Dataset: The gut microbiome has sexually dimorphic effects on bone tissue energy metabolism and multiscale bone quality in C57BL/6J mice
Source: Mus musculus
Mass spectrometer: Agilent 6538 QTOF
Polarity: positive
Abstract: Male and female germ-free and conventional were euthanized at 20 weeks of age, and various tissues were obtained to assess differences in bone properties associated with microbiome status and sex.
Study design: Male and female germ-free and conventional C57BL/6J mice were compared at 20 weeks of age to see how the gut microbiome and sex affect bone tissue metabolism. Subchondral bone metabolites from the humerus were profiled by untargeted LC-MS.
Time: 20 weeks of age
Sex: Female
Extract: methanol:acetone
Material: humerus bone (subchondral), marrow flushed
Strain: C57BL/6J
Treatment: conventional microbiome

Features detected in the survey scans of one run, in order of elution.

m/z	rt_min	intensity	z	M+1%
198.909	17.44	1.8e3	-	-
215.119	17.44	1.5e3	-	-
110.956	17.44	1.4e3	-	-
381.291	17.44	1.3e3	-	-
120.968	17.46	4.6e3	-	-
226.948	17.46	2.1e3	-	-
294.896	17.46	1.8e3	-	-
218.915	17.46	1.6e3	-	-
120.949	17.46	1.5e3	-	-
138.101	17.48	3.9e3	-	-
134.891	17.48	2.3e3	-	-
102.940	17.48	1.5e3	-	-
277.210	17.48	1.2e3	-	-
130.982	17.48	1.2e3	-	-
126.961	17.51	1.7e3	-	-
243.936	17.51	1.2e3	-	-
106.062	17.53	1.7e3	-	-
143.995	17.53	1.6e3	-	-
214.136	17.53	1.5e3	-	-
231.249	17.53	1.2e3	-	-
153.000	17.53	9.8e2	-	-
239.234	17.55	1.2e3	-	-
112.987	17.55	1.2e3	-	-
130.922	17.55	1.0e3	-	-
126.124	17.57	2.5e3	-	-
305.239	17.57	1.2e3	-	-
425.210	17.57	1.1e3	-	-
123.050	17.60	2.0e3	-	-
240.958	17.62	1.7e3	-	-
123.135	17.62	1.0e3	-	-
150.123	17.64	1.3e3	-	-
295.188	17.64	9.8e2	-	-
130.978	17.66	2.1e3	-	-
267.119	17.66	1.7e3	-	-
137.102	17.66	1.5e3	-	-
111.011	17.69	1.3e3	-	-
193.972	17.71	1.5e3	-	-
134.988	17.71	1.3e3	-	-
138.097	17.73	3.2e3	-	-
108.077	17.75	2.1e3	-	-
